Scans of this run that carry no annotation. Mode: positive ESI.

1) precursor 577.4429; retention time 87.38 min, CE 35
m/e,relative abundance
321.228,23
327.191,38
355.304,24
377.267,23
391.474,24
405.152,56
411.455,19
439.262,77
461.434,100
559.835,19

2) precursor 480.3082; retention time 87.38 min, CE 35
m/e,relative abundance
339.417,100
462.336,8

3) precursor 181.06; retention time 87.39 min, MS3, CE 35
m/e,relative abundance
110.983,3
120.941,3
123.004,3
163.046,100

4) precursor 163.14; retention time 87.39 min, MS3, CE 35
m/e,relative abundance
81.054,22
82.934,10
93.011,25
95.086,20
107.054,100
121.004,57
135.002,81
139.624,9

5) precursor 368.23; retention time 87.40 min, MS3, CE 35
m/e,relative abundance
132.000,37
219.189,14
237.337,7
284.414,4
322.310,100
324.427,4
340.773,5
350.342,80

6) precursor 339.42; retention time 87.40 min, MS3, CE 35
m/e,relative abundance
109.085,18
120.961,22
135.079,63
148.797,21
153.265,29
163.134,54
171.169,22
177.185,40
247.359,78
265.336,100

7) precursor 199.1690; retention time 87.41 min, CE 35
m/e,relative abundance
163.146,22
181.050,100

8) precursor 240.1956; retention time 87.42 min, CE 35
m/e,relative abundance
164.088,17
194.161,27
197.989,75
212.025,25
221.137,100

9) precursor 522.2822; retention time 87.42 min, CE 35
m/e,relative abundance
263.202,10
265.301,5
337.358,27
417.327,5
503.664,16
504.343,100

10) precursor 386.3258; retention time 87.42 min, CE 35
m/e,relative abundance
368.351,100

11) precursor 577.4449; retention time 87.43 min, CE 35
m/e,relative abundance
326.709,9
349.276,34
383.376,12
405.440,46
425.847,9
433.418,10
439.405,52
461.437,100
536.172,13
560.736,9

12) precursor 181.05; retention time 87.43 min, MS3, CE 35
m/e,relative abundance
106.922,5
109.080,5
111.005,3
135.097,3
163.059,100

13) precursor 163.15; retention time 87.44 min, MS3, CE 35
m/e,relative abundance
80.978,37
82.963,7
93.037,24
94.941,13
106.981,100
121.028,88
135.092,75

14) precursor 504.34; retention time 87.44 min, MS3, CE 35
m/e,relative abundance
189.224,5
217.061,6
245.324,49
263.261,100
307.133,6
321.205,5
337.184,6
399.384,6
417.210,35
486.468,9

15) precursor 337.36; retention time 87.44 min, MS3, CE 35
m/e,relative abundance
135.332,61
149.153,73
177.045,100
189.496,70
245.322,42
249.332,31
293.360,69

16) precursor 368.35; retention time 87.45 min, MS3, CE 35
m/e,relative abundance
132.076,64
189.173,3
237.222,5
252.410,5
322.432,96
340.144,5
350.245,100

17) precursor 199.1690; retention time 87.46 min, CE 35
m/e,relative abundance
163.149,22
181.064,100

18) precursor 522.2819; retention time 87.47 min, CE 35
m/e,relative abundance
263.309,6
265.268,8
337.303,22
486.664,5
504.193,100

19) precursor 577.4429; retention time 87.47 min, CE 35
m/e,relative abundance
321.178,10
349.238,22
355.404,9
405.346,13
439.382,26
447.452,11
461.517,100
505.170,13
559.654,19
568.138,15

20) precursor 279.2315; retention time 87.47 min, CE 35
m/e,relative abundance
95.099,8
137.153,10
150.973,10
177.056,8
195.036,19
205.077,8
209.237,16
223.001,11
243.234,30
261.236,100

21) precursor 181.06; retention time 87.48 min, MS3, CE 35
m/e,relative abundance
106.965,4
108.868,4
121.037,6
163.076,100

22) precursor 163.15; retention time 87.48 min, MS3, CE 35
m/e,relative abundance
80.854,20
82.908,6
92.964,13
95.001,18
107.044,100
121.061,62
135.060,51

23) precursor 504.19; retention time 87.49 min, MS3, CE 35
m/e,relative abundance
154.959,9
245.191,44
263.264,100
264.734,25
298.120,6
337.181,4
350.279,14
417.082,34
476.180,11
487.290,9

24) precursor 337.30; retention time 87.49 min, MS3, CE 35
m/e,relative abundance
121.119,22
171.332,28
176.972,36
189.277,20
211.121,27
235.475,100
263.499,24

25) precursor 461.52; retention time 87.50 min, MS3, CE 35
m/e,relative abundance
159.501,32
163.168,100

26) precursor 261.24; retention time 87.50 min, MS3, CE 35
m/e,relative abundance
80.908,13
130.843,22
137.063,5
149.006,7
163.163,47
176.960,8
187.145,18
201.032,13
207.008,11
243.243,100

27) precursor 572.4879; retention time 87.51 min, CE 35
m/e,relative abundance
299.314,14
327.253,66
355.427,21
383.463,33
387.373,7
411.324,20
439.472,100

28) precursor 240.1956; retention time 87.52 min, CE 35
m/e,relative abundance
129.999,62
157.429,100
177.938,77
222.476,88

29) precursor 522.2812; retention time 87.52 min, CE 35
m/e,relative abundance
263.136,9
265.258,5
337.331,19
417.193,7
503.677,22
504.405,100

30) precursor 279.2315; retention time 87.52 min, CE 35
m/e,relative abundance
137.099,56
151.050,61
167.029,46
173.060,45
177.076,37
181.101,51
195.028,43
205.141,36
209.102,100
223.047,83

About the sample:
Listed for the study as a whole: food metagenome, blank sample
Acquired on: LTQ-FT (Thermo Fisher Scientific)
Run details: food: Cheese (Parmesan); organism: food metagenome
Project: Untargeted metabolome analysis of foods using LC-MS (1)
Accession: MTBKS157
